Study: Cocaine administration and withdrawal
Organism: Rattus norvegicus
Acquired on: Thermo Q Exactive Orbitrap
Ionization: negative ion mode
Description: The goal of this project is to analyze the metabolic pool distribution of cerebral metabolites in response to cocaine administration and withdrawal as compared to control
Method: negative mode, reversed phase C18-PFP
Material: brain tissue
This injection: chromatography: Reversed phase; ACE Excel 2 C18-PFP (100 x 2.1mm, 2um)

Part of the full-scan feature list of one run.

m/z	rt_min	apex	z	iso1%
933.4	1.67	8.3e4	1	51
369.1	1.69	1.5e5	1	17
238.1	1.70	7.7e4	1	17
416.2	1.74	1.0e5	1	21
267.1	1.75	1.2e5	1	17
279.1	1.75	5.8e4	1	21
426.2	1.76	4.7e4	1	25
292.2	1.78	6.9e5	1	13
585.1	1.78	6.4e5	1	25
369.2	1.78	1.5e5	1	19
207.1	1.78	9.0e4	-	-
281.2	1.80	4.5e4	1	19
395.1	1.80	4.0e4	1	18
233.0	1.82	3.5e5	1	10
243.1	1.82	5.0e4	1	13
296.1	1.83	1.2e5	1	17
364.2	1.83	8.9e4	1	15
411.1	1.87	7.1e4	1	23
453.3	1.88	7.3e4	1	24
526.3	1.89	4.3e4	1	31
172.1	1.90	1.2e6	1	9
218.1	1.90	5.7e4	1	21
345.1	1.90	5.5e4	1	20
249.1	1.90	4.1e4	1	16
715.4	1.90	4.0e4	1	39
188.1	1.90	1.0e5	1	11
171.2	1.90	8.5e4	-	-
549.2	1.92	9.5e4	1	26
164.0	1.92	1.3e6	1	11
369.1	1.92	5.2e4	1	21
683.1	1.92	4.6e4	1	43
368.2	1.93	9.4e4	-	-
274.0	1.94	4.2e5	1	11
217.1	1.95	5.7e4	-	-
434.2	1.95	4.5e4	1	19
266.0	1.97	6.8e4	1	15
345.1	2.00	6.6e4	1	19
695.1	2.00	4.3e4	1	13
694.5	2.01	5.1e4	-	-
235.1	2.04	7.6e4	1	13
518.2	2.05	3.4e5	1	21
258.0	2.05	1.5e5	1	13
777.1	2.05	5.8e4	1	43
188.0	2.10	3.1e5	1	11
326.1	2.10	2.8e5	1	17
515.0	2.10	1.3e5	1	27
653.0	2.10	7.4e4	1	31
363.1	2.10	4.1e4	1	18
682.9	2.13	1.6e5	1	38
645.0	2.13	7.3e4	1	33
518.3	2.13	5.2e4	1	27
875.0	2.13	4.9e4	1	38
712.9	2.13	7.4e5	1	32
712.1	2.13	5.5e4	-	-
751.9	2.13	4.5e4	1	23
796.0	2.13	4.0e4	1	43
356.2	2.14	1.7e6	1	20
564.9	2.14	6.0e5	1	27
727.0	2.14	4.5e4	1	40
208.1	2.15	2.9e6	1	13
417.1	2.15	7.1e5	1	32
416.3	2.15	3.8e5	-	-
207.2	2.15	3.0e5	-	-
722.0	2.15	9.1e4	1	36
395.2	2.15	8.7e4	-	-
648.4	2.15	6.9e4	1	46
439.2	2.15	4.7e4	1	36
365.1	2.15	5.0e5	1	18
573.9	2.15	2.4e5	1	35
573.0	2.15	5.4e4	-	-
643.4	2.15	4.5e4	1	28
412.1	2.16	2.9e5	1	33
411.2	2.16	9.5e4	-	-
549.2	2.16	5.0e4	1	38
731.3	2.16	5.0e4	1	44
203.1	2.17	2.5e6	1	14
568.8	2.17	1.5e5	1	35
500.3	2.17	5.7e4	1	38
413.0	2.17	4.8e4	1	44
407.0	2.17	9.1e5	1	24
544.1	2.17	2.8e5	1	31
272.1	2.17	1.3e5	1	16
633.3	2.17	1.0e5	1	57
429.2	2.17	9.8e4	1	28
839.1	2.17	6.0e4	1	47
427.2	2.18	5.9e4	1	34
551.2	2.18	4.2e4	1	22
222.1	2.19	6.7e4	1	14
241.2	2.19	4.9e4	1	14
356.1	2.23	1.3e5	1	21
249.1	2.26	2.6e5	1	12
499.0	2.26	7.2e4	1	25
701.5	2.28	1.3e5	1	19
702.1	2.28	7.4e4	1	8
423.2	2.28	4.1e4	1	21
194.1	2.29	6.2e5	1	12
389.0	2.29	6.0e4	1	14
122.0	2.36	5.1e4	1	9
389.2	2.38	5.0e4	1	20
444.1	2.39	6.3e4	1	23
